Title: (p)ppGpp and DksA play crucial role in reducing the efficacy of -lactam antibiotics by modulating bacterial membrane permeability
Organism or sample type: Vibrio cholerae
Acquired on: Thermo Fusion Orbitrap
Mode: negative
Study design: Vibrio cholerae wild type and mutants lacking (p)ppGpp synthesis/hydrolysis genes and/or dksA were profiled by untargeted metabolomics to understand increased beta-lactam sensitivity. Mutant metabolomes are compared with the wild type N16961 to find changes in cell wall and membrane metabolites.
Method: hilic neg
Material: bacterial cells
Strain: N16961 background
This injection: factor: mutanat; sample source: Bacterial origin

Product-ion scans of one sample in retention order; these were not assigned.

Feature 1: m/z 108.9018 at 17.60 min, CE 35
#M/Z	norm. int. [%]
62.199	100
80.095	95
85.651	99
90.803	94
95.387	95
99.521	97
104.378	98
106.606	95

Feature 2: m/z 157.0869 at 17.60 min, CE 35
#M/Z	norm. int. [%]
59.014	100

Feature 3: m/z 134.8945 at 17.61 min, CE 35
#M/Z	norm. int. [%]
59.013	100
74.955	44
106.007	56
112.858	41
134.894	91

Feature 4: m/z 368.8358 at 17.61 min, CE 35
#M/Z	norm. int. [%]
59.013	100
64.951	70
66.975	66
103.014	73
112.900	62
113.944	61
122.121	64
123.164	70
133.094	80
149.997	83
150.003	99

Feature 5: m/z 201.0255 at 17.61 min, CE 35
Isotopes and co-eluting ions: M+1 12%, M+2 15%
#M/Z	norm. int. [%]
50.507	13
59.014	100
78.725	12
108.314	13
160.565	13

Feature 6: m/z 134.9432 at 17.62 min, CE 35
#M/Z	norm. int. [%]
57.408	66
59.013	100
62.622	64
65.519	62
65.857	67
107.071	67
122.175	70

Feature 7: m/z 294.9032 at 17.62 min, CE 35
#M/Z	norm. int. [%]
55.918	9
59.014	100
85.121	10
150.813	11
189.946	10
245.149	12
281.723	12

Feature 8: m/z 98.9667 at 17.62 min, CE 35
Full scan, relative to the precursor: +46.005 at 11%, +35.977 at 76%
#M/Z	norm. int. [%]
54.761	24
57.818	23
59.013	37
60.993	100
65.389	24
67.769	23
72.244	25
79.106	23
80.268	25

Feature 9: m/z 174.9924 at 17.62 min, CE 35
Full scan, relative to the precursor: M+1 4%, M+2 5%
#M/Z	norm. int. [%]
56.818	13
59.013	100
62.161	14
63.878	14
72.375	16
75.546	15
83.387	14
123.282	13
127.027	14

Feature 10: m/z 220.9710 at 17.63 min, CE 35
#M/Z	norm. int. [%]
53.012	35
59.013	100
73.029	38
80.957	34
86.123	35
99.130	33
166.983	41
167.932	36
201.196	34

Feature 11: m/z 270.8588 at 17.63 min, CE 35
#M/Z	norm. int. [%]
59.013	100
128.917	47
132.946	68
148.080	50
216.274	40
219.771	51
258.234	46

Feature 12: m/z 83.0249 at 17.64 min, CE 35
#M/Z	norm. int. [%]
53.213	57
58.680	59
66.244	58
71.047	61
71.884	51
73.415	49
83.024	100

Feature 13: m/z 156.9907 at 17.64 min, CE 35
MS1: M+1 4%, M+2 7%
#M/Z	norm. int. [%]
59.014	100

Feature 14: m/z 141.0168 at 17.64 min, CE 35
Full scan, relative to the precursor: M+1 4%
#M/Z	norm. int. [%]
59.014	100
78.918	1

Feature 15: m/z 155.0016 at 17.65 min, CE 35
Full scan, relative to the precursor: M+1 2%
#M/Z	norm. int. [%]
59.014	100
76.970	2

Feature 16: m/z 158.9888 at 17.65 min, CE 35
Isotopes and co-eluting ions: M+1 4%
#M/Z	norm. int. [%]
59.014	100
60.017	3
60.993	2
61.018	6
76.962	2
144.015	2

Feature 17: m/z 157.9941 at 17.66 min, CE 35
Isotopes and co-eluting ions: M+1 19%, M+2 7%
#M/Z	norm. int. [%]
59.014	100
60.017	23
63.300	2
68.327	2
68.821	2
70.190	2
131.715	2
132.156	2

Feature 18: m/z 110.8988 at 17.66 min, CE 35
#M/Z	norm. int. [%]
61.781	92
82.785	90
84.155	97
101.665	100

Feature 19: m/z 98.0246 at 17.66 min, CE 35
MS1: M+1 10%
#M/Z	norm. int. [%]
58.482	100
77.068	95
82.021	87
92.258	93

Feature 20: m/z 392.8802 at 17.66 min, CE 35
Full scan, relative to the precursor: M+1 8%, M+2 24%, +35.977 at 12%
#M/Z	norm. int. [%]
59.013	100
94.924	24
131.835	25
156.990	24
175.029	22
248.895	22

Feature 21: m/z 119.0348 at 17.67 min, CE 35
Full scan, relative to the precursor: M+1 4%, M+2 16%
#M/Z	norm. int. [%]
59.014	100

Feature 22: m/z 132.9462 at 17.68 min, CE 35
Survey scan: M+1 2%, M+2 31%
#M/Z	norm. int. [%]
57.314	18
57.336	17
59.013	100
68.403	19
86.378	17
100.490	19
124.796	22

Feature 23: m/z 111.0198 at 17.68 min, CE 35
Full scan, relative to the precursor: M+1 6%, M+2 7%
#M/Z	norm. int. [%]
82.913	52
90.981	55
104.883	45
111.020	100

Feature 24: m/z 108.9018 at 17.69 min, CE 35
#M/Z	norm. int. [%]
54.036	88
58.488	84
66.499	89
71.873	89
77.359	100

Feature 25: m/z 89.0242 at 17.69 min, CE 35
#M/Z	norm. int. [%]
50.561	39
53.512	47
60.385	46
65.565	43
69.266	45
81.486	54
85.593	62
89.024	100

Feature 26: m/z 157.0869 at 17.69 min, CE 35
#M/Z	norm. int. [%]
59.014	100

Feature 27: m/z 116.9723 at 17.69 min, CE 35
#M/Z	norm. int. [%]
59.013	100
73.029	37
75.008	36
99.925	39

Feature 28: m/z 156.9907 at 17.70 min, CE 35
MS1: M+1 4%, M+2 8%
#M/Z	norm. int. [%]
59.014	100

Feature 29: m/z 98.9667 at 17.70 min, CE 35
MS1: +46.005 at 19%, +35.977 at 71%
#M/Z	norm. int. [%]
59.013	38
60.993	100
79.096	26

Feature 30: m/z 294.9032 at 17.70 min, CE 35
#M/Z	norm. int. [%]
52.985	11
59.014	100
61.009	9
67.079	10

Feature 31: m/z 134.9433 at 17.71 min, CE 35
#M/Z	norm. int. [%]
59.013	100
63.953	41
95.088	42
105.931	51
119.145	50

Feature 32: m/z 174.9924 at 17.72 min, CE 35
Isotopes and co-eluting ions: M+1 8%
#M/Z	norm. int. [%]
59.014	100
132.156	17
132.981	26
150.052	18

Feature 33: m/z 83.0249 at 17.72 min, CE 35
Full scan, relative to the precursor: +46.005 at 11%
#M/Z	norm. int. [%]
50.013	100
52.657	92
59.302	73
59.610	86
69.635	77
74.975	74
83.024	96

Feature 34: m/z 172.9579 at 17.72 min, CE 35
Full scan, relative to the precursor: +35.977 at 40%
#M/Z	norm. int. [%]
57.884	45
64.307	36
85.612	37
154.947	100

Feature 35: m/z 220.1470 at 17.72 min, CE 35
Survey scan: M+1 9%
#M/Z	norm. int. [%]
54.002	26
61.887	25
148.052	23
149.976	25
150.001	28
205.123	46
206.150	22
220.146	100

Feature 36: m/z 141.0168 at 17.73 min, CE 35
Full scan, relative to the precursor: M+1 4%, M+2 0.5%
#M/Z	norm. int. [%]
59.014	100
78.918	1

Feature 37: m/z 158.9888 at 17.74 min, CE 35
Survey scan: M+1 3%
#M/Z	norm. int. [%]
59.014	100
60.017	3
60.992	2
61.018	6
62.930	2
152.074	2

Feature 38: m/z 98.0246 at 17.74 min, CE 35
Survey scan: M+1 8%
#M/Z	norm. int. [%]
51.777	96
52.209	100
57.007	91
68.444	96
71.590	90
72.462	83
73.720	96
80.988	100
85.440	86

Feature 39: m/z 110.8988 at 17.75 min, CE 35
#M/Z	norm. int. [%]
65.098	100
66.049	78
73.995	78
75.091	76
79.983	83

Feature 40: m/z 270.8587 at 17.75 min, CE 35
#M/Z	norm. int. [%]
50.982	81
60.100	74
66.787	75
67.654	83
78.366	78
86.844	100
88.495	88
90.589	72
99.867	74
108.691	71
111.829	81
173.556	93
220.297	77
261.692	92

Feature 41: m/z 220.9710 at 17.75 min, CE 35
#M/Z	norm. int. [%]
59.013	70
69.099	41
103.046	46
131.125	50
166.983	100
177.790	49

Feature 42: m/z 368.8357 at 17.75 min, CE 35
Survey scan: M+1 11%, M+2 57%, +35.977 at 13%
#M/Z	norm. int. [%]
81.963	91
91.092	75
129.844	84
138.905	83
156.093	91
189.023	77
201.883	86
203.955	84
210.104	84
216.095	78
270.996	100
359.675	84

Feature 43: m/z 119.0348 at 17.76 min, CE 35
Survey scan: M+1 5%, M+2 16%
#M/Z	norm. int. [%]
59.014	100

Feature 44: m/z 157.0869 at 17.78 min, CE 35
#M/Z	norm. int. [%]
59.014	100

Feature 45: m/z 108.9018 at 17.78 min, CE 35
#M/Z	norm. int. [%]
50.370	94
55.464	89
67.981	98
68.533	86
69.378	92
90.660	100
95.634	88

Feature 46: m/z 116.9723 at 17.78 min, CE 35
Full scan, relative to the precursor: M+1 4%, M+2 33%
#M/Z	norm. int. [%]
59.013	100
63.915	40
73.029	37
75.008	35
91.030	32

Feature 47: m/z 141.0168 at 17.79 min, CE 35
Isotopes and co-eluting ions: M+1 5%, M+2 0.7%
#M/Z	norm. int. [%]
59.014	100
78.918	1
103.026	1
105.951	1

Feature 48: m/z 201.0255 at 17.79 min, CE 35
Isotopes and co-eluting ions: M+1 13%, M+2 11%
#M/Z	norm. int. [%]
59.013	100
60.033	12
64.953	12
186.858	12

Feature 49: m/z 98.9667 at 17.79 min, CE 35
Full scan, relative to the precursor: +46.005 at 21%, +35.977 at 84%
#M/Z	norm. int. [%]
53.602	24
58.794	24
60.993	100
70.244	26

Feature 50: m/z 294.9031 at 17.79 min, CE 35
#M/Z	norm. int. [%]
59.014	100
62.941	10
72.069	13
76.876	13
118.974	10
165.189	11

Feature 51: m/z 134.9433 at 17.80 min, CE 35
#M/Z	norm. int. [%]
50.307	34
52.462	44
53.302	37
59.013	100
60.274	39
67.264	38
98.168	40
112.205	38

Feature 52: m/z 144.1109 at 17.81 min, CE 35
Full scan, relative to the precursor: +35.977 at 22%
#M/Z	norm. int. [%]
57.581	100
60.371	93
63.802	96
64.393	90
68.546	91
69.444	97
72.423	89
102.597	96
106.485	100
117.179	98
117.265	92

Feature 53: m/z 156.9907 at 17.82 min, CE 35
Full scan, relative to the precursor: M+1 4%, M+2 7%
#M/Z	norm. int. [%]
59.014	100

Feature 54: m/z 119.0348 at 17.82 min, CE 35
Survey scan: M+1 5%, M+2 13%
#M/Z	norm. int. [%]
59.014	100

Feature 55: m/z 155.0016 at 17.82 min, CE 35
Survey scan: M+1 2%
#M/Z	norm. int. [%]
59.014	100
76.970	2

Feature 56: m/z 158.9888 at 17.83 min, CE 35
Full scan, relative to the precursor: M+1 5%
#M/Z	norm. int. [%]
59.013	100
60.017	3
61.018	4
93.933	2
144.981	2

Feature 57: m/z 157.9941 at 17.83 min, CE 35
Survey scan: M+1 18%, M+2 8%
#M/Z	norm. int. [%]
59.013	100
60.017	26
66.045	2
80.964	2
83.106	2

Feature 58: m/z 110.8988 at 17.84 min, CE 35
#M/Z	norm. int. [%]
52.030	99
57.961	100
67.243	95
68.578	92
72.735	84
74.303	89
75.535	82
75.563	81
101.182	94

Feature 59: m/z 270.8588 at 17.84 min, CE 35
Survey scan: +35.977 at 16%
#M/Z	norm. int. [%]
59.378	74
62.109	82
69.117	90
80.393	77
83.777	100
88.694	80
107.243	93
147.619	92
179.344	89
205.894	92
234.934	93
236.598	92

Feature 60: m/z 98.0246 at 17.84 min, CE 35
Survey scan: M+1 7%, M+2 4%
#M/Z	norm. int. [%]
50.208	84
50.424	78
51.493	94
58.331	100
63.549	98
68.015	90
78.247	90
93.344	90

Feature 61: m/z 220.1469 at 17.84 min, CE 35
#M/Z	norm. int. [%]
50.996	33
59.013	37
77.085	30
101.100	26
121.081	26
123.165	25
204.793	33
205.123	37
220.146	100

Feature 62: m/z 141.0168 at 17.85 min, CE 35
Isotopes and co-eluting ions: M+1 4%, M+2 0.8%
#M/Z	norm. int. [%]
59.014	100
71.926	1
78.918	2

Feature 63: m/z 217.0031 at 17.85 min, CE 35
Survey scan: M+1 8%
#M/Z	norm. int. [%]
59.014	100
139.184	6
174.992	28
214.008	6
217.004	8

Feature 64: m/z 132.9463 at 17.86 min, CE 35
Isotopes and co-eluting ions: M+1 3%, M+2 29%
#M/Z	norm. int. [%]
56.930	15
59.013	100
110.967	18
127.018	17

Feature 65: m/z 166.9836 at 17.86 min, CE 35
#M/Z	norm. int. [%]
69.916	32
99.014	32
120.941	64
130.938	37
138.952	97
148.972	100
150.873	30
156.868	29
166.983	88

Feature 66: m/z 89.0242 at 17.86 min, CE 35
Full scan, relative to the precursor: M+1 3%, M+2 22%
#M/Z	norm. int. [%]
51.832	36
52.004	43
59.013	45
79.251	38
89.024	100

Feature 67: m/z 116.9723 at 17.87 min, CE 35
#M/Z	norm. int. [%]
59.013	99
73.029	100
83.982	51
90.899	51

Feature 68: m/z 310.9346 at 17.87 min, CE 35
#M/Z	norm. int. [%]
59.013	100
60.050	21
61.027	24
61.070	22
63.009	27
138.897	26
212.907	24

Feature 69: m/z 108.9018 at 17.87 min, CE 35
#M/Z	norm. int. [%]
61.946	100
62.993	97
64.016	99
71.875	96
76.033	98

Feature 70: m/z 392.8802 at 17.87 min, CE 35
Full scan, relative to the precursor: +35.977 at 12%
#M/Z	norm. int. [%]
59.013	100
59.966	21
70.072	23
88.876	24
112.096	22
123.890	23
156.990	32
344.051	28

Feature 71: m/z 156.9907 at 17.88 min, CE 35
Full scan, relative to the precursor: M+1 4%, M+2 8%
#M/Z	norm. int. [%]
59.014	100

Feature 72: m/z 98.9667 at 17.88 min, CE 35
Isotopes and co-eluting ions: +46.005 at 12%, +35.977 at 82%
#M/Z	norm. int. [%]
56.072	27
59.013	42
60.993	100
69.948	24
70.088	26

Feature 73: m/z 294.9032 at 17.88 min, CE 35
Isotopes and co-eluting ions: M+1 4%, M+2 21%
#M/Z	norm. int. [%]
59.013	100
90.998	11
98.073	10
180.089	10

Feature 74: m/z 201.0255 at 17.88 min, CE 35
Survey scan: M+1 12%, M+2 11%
#M/Z	norm. int. [%]
50.542	12
54.154	13
54.342	14
57.508	15
59.013	100
62.835	16
93.031	12
156.554	14
165.733	18
166.370	13

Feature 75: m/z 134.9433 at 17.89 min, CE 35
#M/Z	norm. int. [%]
59.013	100
65.093	60
66.066	51
70.933	47
72.100	44
81.912	59

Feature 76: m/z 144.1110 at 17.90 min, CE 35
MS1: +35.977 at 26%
#M/Z	norm. int. [%]
61.988	100
83.072	89
104.879	85
108.946	78
139.853	87

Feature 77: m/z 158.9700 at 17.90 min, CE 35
#M/Z	norm. int. [%]
53.039	2
57.024	2
59.014	100
60.017	3
61.018	4

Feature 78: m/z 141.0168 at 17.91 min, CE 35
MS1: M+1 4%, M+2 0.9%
#M/Z	norm. int. [%]
59.014	100
78.918	2
108.634	1

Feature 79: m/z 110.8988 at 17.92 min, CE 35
#M/Z	norm. int. [%]
55.014	95
83.930	98
84.962	100

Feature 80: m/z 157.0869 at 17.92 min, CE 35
#M/Z	norm. int. [%]
59.014	100

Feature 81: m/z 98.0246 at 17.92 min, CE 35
#M/Z	norm. int. [%]
54.168	84
60.360	88
66.275	74
75.340	100
77.673	77
98.024	97

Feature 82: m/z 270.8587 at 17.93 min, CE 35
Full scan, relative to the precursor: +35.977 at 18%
#M/Z	norm. int. [%]
51.044	28
59.013	42
67.551	27
88.479	25
93.747	25
103.741	31
154.490	35
173.543	100
174.825	33

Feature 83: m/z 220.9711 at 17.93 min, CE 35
#M/Z	norm. int. [%]
53.996	41
59.013	100
166.983	64

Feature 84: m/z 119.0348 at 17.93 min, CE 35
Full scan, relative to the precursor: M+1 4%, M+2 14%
#M/Z	norm. int. [%]
59.014	100

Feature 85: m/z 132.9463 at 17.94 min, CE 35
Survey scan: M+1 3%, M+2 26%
#M/Z	norm. int. [%]
52.471	12
54.690	15
56.778	14
59.014	100
64.487	14
65.751	13
68.069	13
72.869	13
92.293	15
92.390	16
96.266	13
109.587	15

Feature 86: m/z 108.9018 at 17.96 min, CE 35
#M/Z	norm. int. [%]
52.148	100
55.805	77
89.325	87

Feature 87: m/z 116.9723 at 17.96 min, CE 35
#M/Z	norm. int. [%]
59.013	100
73.029	50
76.016	33
76.019	34
95.977	30

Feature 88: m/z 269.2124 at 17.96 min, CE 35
#M/Z	norm. int. [%]
86.878	30
88.063	33
90.889	38
139.829	34
149.998	62
219.019	33
269.211	100

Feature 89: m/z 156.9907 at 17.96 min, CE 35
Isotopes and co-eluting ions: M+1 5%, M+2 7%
#M/Z	norm. int. [%]
59.014	100

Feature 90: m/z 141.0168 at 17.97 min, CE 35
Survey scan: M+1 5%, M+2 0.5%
#M/Z	norm. int. [%]
59.014	100
78.918	1

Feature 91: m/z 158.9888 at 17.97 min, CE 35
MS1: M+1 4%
#M/Z	norm. int. [%]
51.082	2
55.056	2
59.014	100
60.017	4
61.018	6
61.917	2
72.063	2
84.114	2
